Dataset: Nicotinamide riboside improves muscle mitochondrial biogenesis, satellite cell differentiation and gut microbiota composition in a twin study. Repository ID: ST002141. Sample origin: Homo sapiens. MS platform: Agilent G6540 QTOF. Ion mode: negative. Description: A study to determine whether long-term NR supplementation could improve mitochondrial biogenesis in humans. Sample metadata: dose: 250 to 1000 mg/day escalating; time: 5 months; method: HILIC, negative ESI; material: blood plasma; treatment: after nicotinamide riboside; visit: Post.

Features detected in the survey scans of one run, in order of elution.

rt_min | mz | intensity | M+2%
11.01 | 954.998 | 9.3e2 | -
11.01 | 703.011 | 9.1e2 | -
11.01 | 692.996 | 8.7e2 | -
11.01 | 722.998 | 8.6e2 | -
11.01 | 990.993 | 8.5e2 | -
11.01 | 859.001 | 8.4e2 | -
11.02 | 339.003 | 1.2e3 | -
11.02 | 749.002 | 1.2e3 | -
11.02 | 414.999 | 1.1e3 | -
11.02 | 524.996 | 9.2e2 | -
11.02 | 589.001 | 9.1e2 | -
11.02 | 725.000 | 9.0e2 | -
11.02 | 831.006 | 8.5e2 | -
11.03 | 456.998 | 1.2e3 | -
11.03 | 386.997 | 1.0e3 | -
11.03 | 835.004 | 9.8e2 | -
11.03 | 252.991 | 8.9e2 | -
11.03 | 664.998 | 8.8e2 | -
11.03 | 873.012 | 8.7e2 | -
11.04 | 420.991 | 1.1e3 | -
11.04 | 526.994 | 1.0e3 | -
11.04 | 672.997 | 9.3e2 | -
11.04 | 286.988 | 9.1e2 | -
11.04 | 652.993 | 9.0e2 | -
11.05 | 336.992 | 1.1e3 | -
11.05 | 531.001 | 1.1e3 | -
11.05 | 827.002 | 1.0e3 | -
11.05 | 787.006 | 9.9e2 | -
11.05 | 801.007 | 9.6e2 | -
11.05 | 659.000 | 9.6e2 | -
11.05 | 480.989 | 9.4e2 | -
11.05 | 250.990 | 9.3e2 | -
11.05 | 807.007 | 9.0e2 | -
11.05 | 711.006 | 8.4e2 | -
11.05 | 246.982 | 8.3e2 | -
11.06 | 619.003 | 1.2e3 | -
11.06 | 598.997 | 1.2e3 | -
11.06 | 508.994 | 1.1e3 | -
11.06 | 698.998 | 1.1e3 | -
11.06 | 803.004 | 1.1e3 | -
11.06 | 669.008 | 1.0e3 | -
11.06 | 733.001 | 1.0e3 | -
11.06 | 476.991 | 1.0e3 | -
11.06 | 927.000 | 8.0e2 | -
11.07 | 709.003 | 1.2e3 | -
11.07 | 612.998 | 1.1e3 | -
11.07 | 466.996 | 1.1e3 | -
11.07 | 496.991 | 1.1e3 | -
11.07 | 645.000 | 1.0e3 | -
11.07 | 638.995 | 9.9e2 | -
11.07 | 406.992 | 9.7e2 | -
11.07 | 687.002 | 9.6e2 | -
11.07 | 891.004 | 9.2e2 | -
11.07 | 772.996 | 9.1e2 | -
11.07 | 272.997 | 8.5e2 | -
11.08 | 556.996 | 1.3e3 | -
11.08 | 620.996 | 1.2e3 | -
11.08 | 755.002 | 1.2e3 | -
11.08 | 474.995 | 1.2e3 | -
11.08 | 793.010 | 1.1e3 | -
11.08 | 284.995 | 1.1e3 | -
11.08 | 366.998 | 1.0e3 | -
11.08 | 416.993 | 1.0e3 | -
11.08 | 949.003 | 9.2e2 | -
11.08 | 1027.019 | 8.7e2 | -
11.08 | 965.006 | 8.6e2 | -
11.08 | 312.992 | 8.6e2 | -
11.08 | 364.991 | 8.2e2 | -
11.09 | 382.996 | 1.1e3 | -
11.09 | 823.009 | 9.3e2 | -
11.09 | 291.004 | 8.2e2 | -
11.09 | 933.008 | 8.1e2 | -
11.09 | 247.001 | 8.1e2 | -
11.10 | 779.007 | 9.9e2 | -
11.10 | 767.002 | 9.8e2 | -
11.10 | 662.998 | 9.6e2 | -
11.10 | 398.995 | 9.4e2 | -
11.10 | 969.009 | 8.7e2 | -
11.11 | 562.996 | 1.2e3 | -
11.11 | 694.997 | 1.1e3 | -
11.11 | 262.992 | 1.0e3 | -
11.11 | 560.992 | 1.0e3 | -
11.11 | 304.996 | 8.3e2 | -
11.12 | 644.991 | 1.2e3 | -
11.12 | 691.000 | 1.2e3 | -
11.12 | 610.998 | 1.0e3 | -
11.12 | 668.999 | 9.8e2 | -
11.12 | 907.008 | 9.7e2 | -
11.12 | 771.008 | 9.2e2 | -
11.12 | 590.997 | 9.1e2 | -
11.12 | 921.010 | 8.5e2 | -
11.12 | 288.992 | 8.2e2 | -
11.12 | 859.015 | 8.1e2 | -
11.13 | 685.001 | 1.2e3 | -
11.13 | 713.002 | 1.1e3 | -
11.13 | 330.997 | 1.1e3 | -
11.13 | 765.007 | 1.0e3 | -
11.13 | 670.999 | 9.6e2 | -
11.13 | 905.007 | 9.3e2 | -
11.13 | 791.006 | 9.3e2 | -
11.13 | 903.009 | 8.0e2 | -
11.14 | 573.000 | 1.2e3 | -
11.14 | 566.998 | 1.2e3 | -
11.14 | 292.988 | 1.1e3 | -
11.14 | 608.999 | 1.1e3 | -
11.14 | 589.001 | 9.3e2 | -
11.14 | 913.007 | 8.2e2 | -
11.15 | 320.998 | 1.2e3 | -
11.15 | 478.999 | 1.1e3 | -
11.15 | 735.002 | 9.7e2 | -
11.15 | 839.002 | 9.6e2 | -
11.15 | 939.006 | 9.5e2 | -
11.15 | 382.994 | 9.4e2 | -
11.15 | 887.004 | 8.7e2 | -
11.15 | 783.009 | 8.4e2 | -
11.15 | 460.998 | 8.2e2 | -
11.16 | 354.990 | 1.2e3 | -
11.16 | 306.995 | 1.2e3 | -
11.16 | 707.001 | 1.2e3 | -
11.16 | 442.991 | 1.0e3 | -
11.16 | 740.994 | 1.0e3 | -
11.16 | 833.004 | 9.4e2 | -
11.16 | 987.010 | 9.1e2 | -
11.16 | 999.014 | 8.3e2 | -
11.16 | 829.007 | 8.1e2 | -
11.16 | 961.011 | 8.1e2 | -
11.17 | 280.985 | 1.3e3 | -
11.17 | 540.992 | 1.2e3 | -
11.17 | 534.998 | 1.2e3 | -
11.17 | 316.996 | 1.2e3 | -
11.17 | 643.003 | 1.1e3 | -
11.17 | 292.986 | 1.1e3 | -
11.17 | 727.002 | 9.7e2 | -
11.17 | 819.008 | 9.0e2 | -
11.17 | 959.011 | 8.7e2 | -
11.18 | 424.991 | 1.1e3 | -
11.18 | 579.002 | 1.1e3 | -
11.18 | 498.994 | 1.1e3 | -
11.18 | 730.998 | 9.7e2 | -
11.18 | 574.998 | 9.5e2 | -
11.18 | 742.995 | 9.5e2 | -
11.18 | 865.000 | 9.3e2 | -
11.18 | 915.013 | 9.2e2 | -
11.18 | 816.997 | 8.6e2 | -
11.19 | 561.000 | 1.2e3 | -
11.19 | 514.999 | 1.2e3 | -
11.19 | 737.002 | 1.1e3 | -
11.19 | 492.993 | 1.1e3 | -
11.19 | 797.006 | 1.1e3 | -
11.19 | 286.977 | 9.7e2 | -
11.19 | 773.002 | 9.6e2 | -
11.19 | 753.000 | 8.3e2 | -
11.20 | 428.993 | 1.2e3 | -
11.20 | 346.995 | 1.2e3 | -
11.20 | 462.999 | 9.4e2 | -
11.20 | 426.994 | 9.3e2 | -
11.20 | 863.006 | 8.5e2 | -
11.20 | 461.003 | 8.4e2 | -
11.21 | 663.006 | 1.1e3 | -
11.21 | 701.001 | 1.1e3 | -
11.21 | 675.001 | 1.1e3 | -
11.21 | 783.003 | 1.0e3 | -
11.21 | 812.999 | 9.5e2 | -
11.21 | 266.990 | 8.7e2 | -
11.21 | 820.999 | 8.5e2 | -
11.21 | 859.011 | 8.2e2 | -
11.22 | 811.006 | 1.0e3 | -
11.22 | 278.991 | 9.7e2 | -
11.22 | 845.004 | 9.6e2 | -
11.22 | 937.017 | 8.1e2 | -
11.23 | 262.994 | 1.2e3 | -
11.23 | 550.997 | 1.2e3 | -
11.23 | 416.999 | 1.2e3 | -
11.23 | 512.995 | 1.0e3 | -
11.23 | 715.001 | 1.0e3 | -
11.23 | 787.010 | 8.6e2 | -
11.24 | 614.999 | 1.2e3 | -
11.24 | 468.996 | 1.1e3 | -
11.24 | 587.006 | 1.1e3 | -
11.24 | 925.007 | 9.9e2 | -
11.24 | 796.995 | 9.8e2 | -
11.24 | 889.004 | 8.3e2 | -
11.24 | 176.998 | 8.1e2 | -
11.26 | 290.989 | 1.3e3 | -
11.26 | 793.005 | 1.2e3 | -
11.26 | 600.999 | 1.2e3 | -
11.26 | 729.004 | 1.1e3 | -
11.26 | 364.997 | 1.0e3 | -
11.26 | 805.001 | 8.8e2 | -
11.26 | 741.005 | 8.0e2 | -
11.27 | 380.995 | 1.2e3 | -
11.27 | 444.986 | 1.2e3 | -
11.27 | 703.001 | 1.1e3 | -
11.27 | 442.996 | 1.1e3 | -
11.27 | 530.994 | 1.1e3 | -
11.27 | 855.002 | 9.4e2 | -
11.27 | 817.006 | 8.3e2 | -
11.27 | 825.012 | 8.1e2 | -
11.27 | 874.994 | 8.0e2 | -
11.28 | 386.993 | 1.2e3 | -
